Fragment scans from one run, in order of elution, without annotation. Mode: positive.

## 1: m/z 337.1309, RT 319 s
335.2179 (100), 260.1335 (7), 163.0690 (6), 187.0938 (6), 274.2278 (6), 302.1582 (6), 126.1325 (6), 132.0533 (6), 247.0981 (6), 303.1891 (6), 109.1060 (5), 147.1779 (5), 149.1315 (5), 226.1160 (5), 297.0372 (5), 303.0368 (5), 307.1279 (5), 153.1274 (5)

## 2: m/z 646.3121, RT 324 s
337.1050 (100), 149.0598 (58), 315.1215 (27), 105.0340 (9), 150.0634 (7), 332.1490 (7), 316.1248 (4), 333.2018 (2), 333.1499 (1), 183.0957 (1), 106.0361 (1)

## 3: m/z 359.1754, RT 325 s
149.0593 (100), 105.0330 (42), 163.0752 (39), 150.0632 (13), 106.0379 (4), 143.1011 (4), 151.0665 (4), 357.1840 (3), 116.9989 (2), 123.0808 (2), 173.1140 (2), 184.1330 (2), 102.8795 (2), 164.0799 (2), 179.0982 (2), 234.2365 (2), 305.2458 (2), 115.1524 (2)

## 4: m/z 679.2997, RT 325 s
365.1363 (100), 337.1056 (56), 366.1380 (25), 338.1092 (7), 367.1482 (7), 679.3038 (6), 149.0922 (4), 301.0982 (4), 208.1307 (4), 193.1250 (4), 245.1392 (4), 596.8533 (4), 305.1763 (4), 571.3047 (4), 339.0189 (4), 601.9453 (4), 147.1225 (3), 227.0139 (3)

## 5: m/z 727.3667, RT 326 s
225.1613 (100), 667.2917 (73), 143.0859 (55), 91.0550 (52), 93.0677 (46), 107.0883 (45), 337.0978 (45), 167.0823 (39), 96.0958 (33), 413.2652 (31), 649.8905 (31), 135.0797 (30), 163.1097 (30), 173.0930 (30), 363.2476 (30), 431.2005 (30), 136.0868 (29), 145.0868 (29)

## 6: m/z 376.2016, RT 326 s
149.0591 (100), 337.1031 (16), 105.0349 (11), 195.1279 (8), 225.1573 (8), 181.0834 (7), 225.2169 (7), 165.0300 (7), 237.1516 (7), 150.0622 (7), 247.0825 (7), 106.0397 (6), 137.0604 (6), 143.1058 (6), 217.1575 (6), 259.1307 (6), 267.1549 (6), 293.2626 (6)

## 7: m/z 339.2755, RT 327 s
337.1040 (100), 337.2352 (4), 275.2043 (4), 293.2014 (3), 163.0724 (3), 105.0366 (2), 193.1167 (2), 146.1041 (2), 217.1298 (2), 237.1473 (2), 135.1167 (2), 191.1104 (2), 212.0965 (2), 252.1306 (2), 291.2029 (2), 286.1894 (2), 141.9579 (2), 160.9937 (2)

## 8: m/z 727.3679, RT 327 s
225.1636 (100), 723.3406 (50), 427.2060 (46), 346.2008 (44), 647.3207 (42), 130.0753 (41), 128.0619 (38), 286.1898 (38), 184.1236 (37), 143.0909 (35), 155.0821 (35), 648.3304 (35), 117.0871 (33), 141.1242 (33), 145.1005 (33), 116.0631 (31), 683.0948 (31), 504.3593 (30)

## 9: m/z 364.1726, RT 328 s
341.1300 (100), 136.9174 (71), 323.1252 (71), 305.1085 (68), 243.0973 (64), 197.0854 (46), 97.9899 (45), 271.1480 (45), 249.1496 (43), 334.1889 (43), 261.1736 (41), 105.0651 (39), 243.1725 (39), 267.1580 (39), 360.1399 (39), 122.1067 (38), 277.1695 (38), 321.2316 (38)

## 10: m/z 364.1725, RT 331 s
359.1425 (100), 341.1303 (91), 243.0985 (79), 164.0811 (62), 305.1095 (56), 113.9649 (43), 112.9991 (40), 167.1082 (40), 137.0629 (35), 299.8783 (34), 123.1161 (32), 233.0878 (32), 255.1899 (32), 163.0785 (31), 193.0947 (29), 215.1451 (29), 290.2301 (29), 101.0306 (28)

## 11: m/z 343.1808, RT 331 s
163.0752 (100), 105.0348 (45), 341.1312 (13), 164.0795 (10), 291.1963 (9), 323.1121 (9), 302.2242 (8), 127.0723 (7), 193.1251 (7), 152.1597 (6), 314.2039 (6), 318.2524 (6), 209.1475 (6), 263.2473 (6), 155.0998 (6), 301.0950 (6), 205.1668 (5), 283.1702 (5)

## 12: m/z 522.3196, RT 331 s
337.2729 (100), 149.0593 (33), 338.2736 (27), 293.1027 (21), 105.0332 (16), 163.0754 (12), 193.0858 (11), 337.1302 (11), 117.0886 (9), 338.1370 (8), 164.0786 (8), 150.0613 (8), 339.2761 (8), 321.2066 (6), 239.1246 (6), 263.2341 (6), 106.0325 (5), 337.6619 (5)

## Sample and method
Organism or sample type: Homo sapiens
MS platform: maXis
This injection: material: skin swab
Data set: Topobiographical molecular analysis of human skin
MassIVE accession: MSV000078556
